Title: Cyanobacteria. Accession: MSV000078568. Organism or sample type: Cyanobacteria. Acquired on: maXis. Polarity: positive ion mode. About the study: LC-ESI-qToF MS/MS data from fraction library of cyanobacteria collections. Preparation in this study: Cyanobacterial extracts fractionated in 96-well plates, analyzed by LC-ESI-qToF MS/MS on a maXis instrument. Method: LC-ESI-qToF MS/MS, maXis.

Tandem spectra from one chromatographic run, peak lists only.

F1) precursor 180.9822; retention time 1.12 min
above 10% of base peak: [101.002, 102.995, 114.983, 140.011, 162.973]
below 10%: [97.970, 100.879, 100.937, 101.077, 102.006, 110.013, 112.955, 113.986, 123.998, 134.956, 141.965, 144.990, 156.945, 159.968, 160.965, 163.982, 164.974, 165.090, 167.951, 170.951, 177.970, 180.978]

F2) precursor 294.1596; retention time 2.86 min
above 10% of base peak: [219.096, 223.122, 294.159]
below 10%: [106.064, 107.070, 109.023, 120.039, 120.079, 145.072, 149.953, 160.133, 161.056, 163.986, 166.997, 179.063, 181.087, 183.056, 184.029, 188.069, 195.063, 197.109, 201.100, 206.101, 207.074, 218.048, 224.088, 224.125, 227.945, 243.103, 245.062, 251.807, 259.069, 277.102, 277.138, 292.007, 292.151]

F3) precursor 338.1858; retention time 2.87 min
above 10% of base peak: [109.079, 123.076, 175.111, 193.101, 207.100, 260.044, 294.157, 300.276, 308.165, 319.171, 336.169, 338.185]
below 10%: [101.945, 106.061, 110.059, 134.076, 143.077, 160.115, 172.051, 182.112, 213.065, 215.139, 223.117, 225.033, 235.131, 242.024, 249.151, 259.114, 263.095, 267.065, 280.144, 291.157, 293.049, 301.087, 315.127, 320.193]

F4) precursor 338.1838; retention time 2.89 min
above 10% of base peak: [147.078, 148.073, 210.034, 240.146, 260.095, 263.124, 275.128, 300.274, 301.290, 320.176, 338.183]
below 10%: [130.062, 131.088, 134.096, 163.001, 172.072, 179.105, 179.975, 184.026, 184.062, 192.053, 197.028, 209.092, 212.093, 215.985, 223.070, 229.109, 241.167, 244.212, 246.110, 253.072, 262.045, 280.141, 294.164, 300.776, 303.131]

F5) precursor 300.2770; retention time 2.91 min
above 10% of base peak: [140.141, 298.157, 300.277]
below 10%: [112.045, 125.007, 129.050, 143.080, 152.091, 166.073, 171.123, 180.988, 189.026, 197.014, 199.096, 204.041, 209.155, 218.233, 220.094, 222.046, 222.144, 223.123, 230.972, 235.171, 239.110, 248.116, 257.245, 260.051, 263.731, 265.179, 271.134, 273.130, 275.197, 278.694, 291.763, 292.262, 295.084]

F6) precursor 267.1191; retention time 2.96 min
above 10% of base peak: [265.137, 267.120]
below 10%: [92.057, 105.068, 125.134, 137.019, 140.148, 146.004, 147.077, 149.055, 152.076, 160.052, 160.070, 161.094, 165.100, 167.110, 180.015, 181.018, 187.088, 192.062, 201.086, 208.107, 211.069, 219.028, 229.101, 231.146, 235.126, 236.073, 239.058, 246.101, 249.152, 250.120, 251.128, 252.088, 264.930, 265.117]

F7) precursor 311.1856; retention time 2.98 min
above 10% of base peak: [223.121, 249.099, 266.127, 309.180, 311.185]
below 10%: [95.077, 96.050, 109.030, 140.039, 159.056, 159.114, 163.065, 174.062, 175.035, 200.051, 201.018, 204.114, 208.104, 224.124, 226.286, 228.092, 234.077, 239.104, 240.219, 250.098, 255.080, 265.221, 266.170, 267.130, 278.027, 291.188, 293.077, 295.145, 297.163, 309.099, 309.136]

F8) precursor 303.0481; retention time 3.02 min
above 10% of base peak: [259.995, 261.992, 303.049]
below 10%: [107.083, 127.081, 130.065, 133.062, 139.042, 147.117, 149.096, 154.061, 160.007, 162.053, 162.101, 177.132, 182.091, 183.087, 184.068, 186.055, 189.111, 201.784, 202.157, 204.092, 205.139, 215.112, 231.138, 251.157, 253.091, 255.081, 260.036, 260.099, 260.997, 262.999, 272.877, 283.067, 301.164]

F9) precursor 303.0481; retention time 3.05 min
above 10% of base peak: [259.993, 261.992, 303.048]
below 10%: [121.064, 137.057, 149.094, 155.075, 165.020, 165.084, 167.111, 172.124, 173.147, 176.955, 177.108, 180.066, 181.077, 191.952, 200.956, 205.134, 207.034, 217.050, 218.996, 220.102, 223.148, 238.056, 245.140, 249.092, 256.140, 260.076, 260.999, 263.002, 263.997, 273.143, 281.042, 286.999, 287.053]

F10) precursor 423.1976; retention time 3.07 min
above 10% of base peak: [106.072, 124.994, 139.037, 145.104, 153.072, 157.102, 167.067, 181.023, 191.062, 218.125, 221.106, 235.129, 237.073, 238.077, 247.151, 250.114, 263.090, 277.143, 285.114, 289.105, 291.157, 303.097, 307.127, 319.149, 322.177, 324.102, 342.770, 349.130, 352.123, 385.156, 389.198, 405.187, 408.161, 421.183, 421.222, 423.197]

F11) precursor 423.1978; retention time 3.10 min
above 10% of base peak: [161.064, 202.075, 221.087, 229.090, 235.095, 236.100, 237.069, 251.087, 261.143, 273.152, 277.105, 279.131, 289.106, 303.205, 319.148, 320.144, 321.164, 334.103, 335.112, 337.121, 346.143, 375.224, 389.191, 390.201, 403.163, 405.186, 421.182, 423.200]
below 10%: [166.059, 215.119, 249.118, 290.105, 340.078, 346.661, 350.161, 374.219]

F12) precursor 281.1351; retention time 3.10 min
above 10% of base peak: [205.130, 279.122, 279.158, 281.135]
below 10%: [104.054, 105.070, 131.097, 151.074, 153.997, 155.001, 155.108, 159.107, 161.056, 161.094, 163.108, 167.078, 173.096, 175.080, 177.201, 183.054, 189.125, 198.097, 199.048, 203.104, 210.944, 217.120, 229.095, 233.146, 245.084, 249.111, 251.059, 251.081, 262.128, 263.167, 266.266, 279.196]

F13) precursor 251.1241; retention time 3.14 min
above 10% of base peak: [145.101, 200.054, 249.147, 251.125]
below 10%: [137.064, 141.073, 142.027, 147.079, 152.074, 154.060, 155.036, 156.024, 160.075, 162.968, 168.093, 171.029, 171.076, 175.995, 176.074, 179.108, 179.132, 184.073, 187.102, 189.138, 199.135, 212.076, 213.089, 215.098, 219.075, 219.102, 220.087, 228.044, 229.073, 244.992, 249.045, 249.107]

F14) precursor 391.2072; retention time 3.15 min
above 10% of base peak: [111.047, 127.112, 135.082, 150.075, 157.100, 188.077, 189.089, 230.075, 251.081, 257.080, 259.050, 263.125, 277.141, 286.066, 295.114, 344.168, 353.147, 355.179, 373.195, 374.199, 375.210, 389.191, 391.209]
below 10%: [105.076, 136.969, 137.020, 145.101, 146.033, 169.041, 209.041, 226.167, 315.071, 328.134, 345.210, 359.074, 361.098]

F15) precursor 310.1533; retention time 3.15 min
above 10% of base peak: [106.067, 211.128, 223.119, 310.154]
below 10%: [108.074, 121.110, 125.001, 131.061, 133.101, 141.137, 150.091, 159.011, 165.087, 182.077, 185.052, 187.103, 194.103, 203.064, 210.121, 214.993, 219.102, 223.067, 224.127, 226.110, 227.113, 230.966, 235.126, 250.130, 253.072, 257.294, 260.150, 261.082, 273.183, 275.940, 276.913, 278.134]

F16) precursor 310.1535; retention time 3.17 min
above 10% of base peak: [150.097, 223.121, 278.126, 310.152]
below 10%: [106.066, 109.998, 116.052, 120.079, 123.112, 131.056, 133.071, 133.103, 147.011, 153.072, 163.042, 164.055, 167.064, 193.051, 198.013, 203.106, 208.104, 209.136, 211.124, 219.090, 223.159, 224.122, 231.190, 233.117, 234.135, 247.029, 260.057, 279.090, 280.128, 290.181, 291.121, 308.118]

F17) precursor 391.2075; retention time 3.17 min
above 10% of base peak: [77.014, 111.080, 118.971, 121.062, 139.040, 163.078, 169.106, 171.076, 171.097, 172.119, 205.117, 207.045, 207.093, 211.125, 214.092, 223.119, 243.069, 257.141, 259.121, 277.171, 289.222, 313.124, 319.232, 323.997, 335.082, 345.195, 355.188, 357.195, 369.081, 373.197, 374.199, 375.208, 377.220, 389.193, 389.261, 391.206]

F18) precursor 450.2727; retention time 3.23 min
above 10% of base peak: [125.092, 131.049, 145.103, 147.040, 153.057, 171.102, 181.082, 186.098, 191.097, 200.001, 211.092, 211.841, 212.111, 214.086, 223.100, 227.176, 231.102, 240.149, 259.114, 262.134, 263.123, 268.133, 273.182, 295.162, 309.058, 322.172, 324.151, 361.145, 390.887, 403.173, 404.189, 410.141, 420.228, 447.217, 450.271]
below 10%: [239.027]

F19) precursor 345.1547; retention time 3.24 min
above 10% of base peak: [91.053, 97.065, 105.070, 109.069, 113.057, 149.062, 155.069, 156.071, 173.079, 175.082, 184.081, 216.110, 217.104, 240.071, 269.053, 313.148, 315.152, 343.171, 345.153]
below 10%: [107.042, 108.047, 127.072, 145.012, 145.061, 173.141, 174.083, 209.124, 211.031, 225.108, 235.095, 264.114, 265.101, 285.104, 291.222, 297.084, 300.172]

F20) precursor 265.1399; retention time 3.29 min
above 10% of base peak: [159.071, 263.118, 263.162, 265.140]
below 10%: [84.998, 105.070, 121.102, 129.034, 130.042, 132.056, 139.073, 147.079, 151.010, 152.039, 152.985, 157.050, 161.096, 163.103, 165.133, 181.018, 183.113, 185.050, 187.069, 205.120, 206.110, 209.046, 217.167, 219.178, 221.009, 221.083, 230.096, 234.095, 245.976, 246.079, 247.117, 250.175]

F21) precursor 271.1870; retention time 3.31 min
above 10% of base peak: [271.185]
below 10%: [93.075, 100.961, 119.047, 120.854, 133.067, 134.063, 135.046, 136.998, 139.138, 146.102, 148.989, 156.088, 157.007, 157.047, 160.017, 162.040, 171.094, 173.118, 179.101, 180.100, 187.025, 187.060, 203.027, 206.167, 212.027, 216.177, 219.051, 224.112, 226.103, 230.087, 235.064, 236.948, 245.062, 251.191, 256.175]

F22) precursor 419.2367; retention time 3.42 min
above 10% of base peak: [221.112, 222.116, 389.194, 417.227]
below 10%: [116.967, 123.118, 130.046, 137.061, 138.063, 139.045, 140.919, 161.056, 187.014, 199.008, 199.140, 203.143, 217.079, 217.155, 219.100, 223.131, 233.073, 234.132, 237.079, 239.132, 251.081, 261.140, 309.149, 317.144, 323.117, 344.201, 365.217, 366.180, 401.198, 406.136, 417.272, 419.235]

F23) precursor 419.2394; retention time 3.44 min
above 10% of base peak: [91.051, 105.069, 121.032, 141.097, 151.035, 161.129, 162.974, 165.128, 174.893, 187.028, 195.089, 202.081, 219.137, 221.085, 221.113, 222.119, 239.122, 257.116, 261.146, 274.115, 279.090, 284.164, 289.118, 301.103, 301.146, 307.116, 309.917, 319.159, 331.076, 334.165, 338.202, 343.095, 389.192, 417.169, 417.231, 419.240]

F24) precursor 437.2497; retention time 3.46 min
above 10% of base peak: [349.163, 435.237, 437.250]
below 10%: [118.068, 139.043, 163.107, 193.084, 195.097, 207.103, 208.106, 217.117, 220.131, 231.100, 246.125, 250.092, 261.107, 263.125, 264.126, 281.136, 290.144, 293.139, 305.102, 310.135, 319.128, 319.152, 347.153, 349.227, 350.164, 357.195, 361.125, 377.193, 379.454, 417.237, 418.194, 419.240, 421.247]

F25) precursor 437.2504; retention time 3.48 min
above 10% of base peak: [263.121, 349.162, 435.239, 437.249]
below 10%: [105.066, 122.999, 137.054, 140.039, 163.068, 177.092, 191.084, 191.111, 196.038, 205.137, 211.051, 221.076, 225.051, 235.086, 248.103, 255.086, 273.140, 277.137, 290.147, 293.093, 293.134, 333.201, 333.230, 346.179, 350.163, 353.072, 358.923, 370.102, 391.170, 393.203, 419.239, 434.254]

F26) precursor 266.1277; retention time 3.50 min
above 10% of base peak: [187.119, 249.100, 266.127]
below 10%: [101.005, 121.095, 122.047, 132.038, 138.051, 149.096, 157.064, 165.127, 167.082, 192.105, 195.141, 203.101, 204.914, 205.017, 206.076, 208.109, 211.084, 212.087, 212.932, 213.086, 219.092, 221.105, 229.121, 231.085, 233.079, 234.077, 237.064, 242.095, 248.094, 250.103, 263.127, 264.133, 264.193]

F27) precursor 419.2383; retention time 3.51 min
above 10% of base peak: [121.020, 138.964, 147.076, 151.034, 158.991, 159.018, 169.086, 190.094, 195.038, 195.124, 207.059, 209.104, 221.109, 224.144, 238.024, 243.097, 244.150, 245.132, 255.185, 261.141, 263.090, 274.111, 277.104, 279.088, 319.167, 329.169, 335.105, 339.189, 365.688, 380.097, 385.224, 389.193, 399.256, 405.185, 409.149, 419.238]

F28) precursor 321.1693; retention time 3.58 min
above 10% of base peak: [223.120, 321.169]
below 10%: [106.066, 107.050, 135.118, 149.135, 153.067, 156.108, 157.040, 162.974, 164.974, 165.092, 186.922, 207.094, 213.098, 221.112, 224.124, 233.155, 234.052, 235.028, 240.988, 241.192, 245.187, 248.109, 255.107, 279.120, 280.155, 281.098, 281.162, 283.087, 289.147, 305.089, 305.155, 319.147, 319.184, 319.213]

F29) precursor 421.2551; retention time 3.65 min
above 10% of base peak: [335.109, 389.194, 421.256]
below 10%: [121.023, 121.066, 135.042, 137.092, 143.044, 157.072, 159.119, 178.057, 191.067, 193.045, 211.060, 217.114, 223.065, 223.127, 235.086, 243.035, 247.132, 262.143, 271.096, 277.105, 284.106, 299.163, 301.101, 309.135, 319.150, 320.169, 341.143, 345.128, 364.145, 371.188, 390.198, 418.215, 419.245]

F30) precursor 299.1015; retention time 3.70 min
above 10% of base peak: [299.100]
below 10%: [121.106, 123.112, 125.065, 125.114, 134.972, 148.972, 158.923, 173.131, 180.962, 181.127, 193.121, 201.128, 207.100, 217.161, 219.129, 220.942, 227.086, 231.944, 235.068, 235.178, 240.979, 243.071, 244.091, 245.224, 251.144, 253.081, 268.150, 269.187, 279.226, 280.995, 281.252, 283.252, 296.947, 297.083, 297.184]

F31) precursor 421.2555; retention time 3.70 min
above 10% of base peak: [419.241, 421.253]
below 10%: [127.151, 149.048, 167.070, 174.096, 195.064, 204.115, 217.079, 217.126, 221.118, 223.097, 229.052, 229.076, 231.093, 240.074, 249.037, 265.111, 269.089, 272.144, 277.148, 288.160, 290.133, 291.175, 295.070, 295.121, 306.144, 306.171, 316.210, 319.165, 335.104, 357.117, 371.187, 383.115, 387.687, 389.192]

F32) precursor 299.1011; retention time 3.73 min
above 10% of base peak: [299.102]
below 10%: [109.103, 111.026, 128.068, 137.057, 137.094, 141.125, 143.087, 167.088, 187.085, 187.144, 208.106, 208.940, 209.110, 215.061, 217.161, 219.063, 219.116, 225.126, 227.080, 230.933, 231.048, 232.930, 236.985, 237.049, 237.997, 239.234, 246.007, 257.245, 266.120, 280.128, 285.945, 290.998, 296.151, 297.178, 297.211]

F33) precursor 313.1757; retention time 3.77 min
above 10% of base peak: [159.129, 183.113, 263.900, 279.243, 311.219, 313.176]
below 10%: [99.082, 109.061, 131.086, 133.062, 133.083, 138.068, 147.040, 155.003, 156.083, 162.065, 171.115, 175.107, 181.117, 192.031, 209.113, 213.103, 219.146, 235.153, 235.241, 244.937, 249.132, 267.077, 270.115, 289.093, 293.179, 294.909, 295.107, 297.231, 298.073, 311.181]

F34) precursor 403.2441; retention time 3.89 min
above 10% of base peak: [191.068, 204.074, 317.103, 401.225, 403.245]
below 10%: [109.102, 151.113, 165.052, 166.046, 197.095, 213.045, 219.144, 235.090, 257.125, 259.100, 275.159, 277.067, 287.090, 290.206, 303.156, 317.175, 319.122, 326.129, 326.165, 328.120, 341.062, 351.704, 371.181, 371.651, 372.178, 373.860, 399.274, 400.218, 400.259, 400.312, 401.145]

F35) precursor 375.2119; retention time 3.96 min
above 10% of base peak: [113.061, 117.066, 119.048, 141.127, 147.076, 152.042, 166.086, 179.057, 183.205, 191.071, 195.058, 199.026, 228.110, 231.097, 231.135, 237.077, 239.095, 245.115, 246.123, 247.124, 247.173, 261.102, 275.128, 287.123, 303.122, 329.125, 330.255, 330.660, 332.117, 340.203, 355.206, 357.203, 361.197, 373.198, 373.264, 375.212]

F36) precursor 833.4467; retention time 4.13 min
above 10% of base peak: [417.227, 419.239, 437.193, 438.195, 439.197]
below 10%: [149.016, 205.020, 226.966, 227.069, 239.055, 249.114, 293.073, 301.152, 303.121, 336.143, 349.089, 374.238, 383.134, 389.232, 401.249, 405.186, 415.233, 420.182, 420.241, 421.263, 422.221, 423.186, 423.251, 424.288, 431.237, 435.239, 437.139, 437.292, 451.182, 465.195, 771.621]

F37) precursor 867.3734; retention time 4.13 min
above 10% of base peak: [437.191, 453.167, 454.169, 455.165]
below 10%: [201.044, 220.932, 269.298, 271.163, 298.158, 305.729, 327.118, 356.201, 375.208, 395.184, 401.249, 423.232, 433.201, 438.198, 451.173, 453.528, 455.211, 455.289, 456.168, 495.181, 503.159, 515.222, 561.080, 569.238, 585.094, 610.913, 693.314, 730.975, 785.488, 865.310]

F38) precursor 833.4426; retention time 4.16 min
above 10% of base peak: [419.236, 437.191, 438.196]
below 10%: [109.026, 123.037, 143.070, 170.995, 194.086, 217.094, 228.104, 244.959, 280.095, 291.148, 303.069, 309.083, 329.018, 331.150, 332.169, 387.013, 398.185, 415.218, 417.222, 418.226, 420.238, 421.114, 421.253, 422.243, 431.767, 434.509, 437.963, 439.202, 440.205, 451.216, 453.177, 546.160, 621.904]

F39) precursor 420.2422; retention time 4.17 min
above 10% of base peak: [46.065, 109.024, 119.082, 120.089, 121.089, 123.052, 167.062, 169.080, 175.071, 179.071, 190.089, 191.069, 202.121, 211.109, 235.062, 235.135, 235.178, 243.131, 245.115, 249.108, 264.137, 265.140, 290.148, 305.034, 315.071, 331.148, 332.154, 341.037, 371.175, 375.028, 375.950, 401.223, 415.293, 417.224, 418.226, 420.240]

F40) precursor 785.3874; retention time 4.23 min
above 10% of base peak: [371.185, 391.205, 417.230, 419.239, 420.246, 437.192, 438.194]
below 10%: [131.086, 135.085, 167.063, 191.066, 193.131, 207.034, 219.105, 221.050, 250.117, 262.054, 273.140, 278.149, 279.083, 283.131, 287.156, 297.162, 301.139, 303.118, 315.162, 369.237, 373.197, 375.154, 375.210, 392.210, 401.234, 418.222, 435.229, 439.246, 499.184]
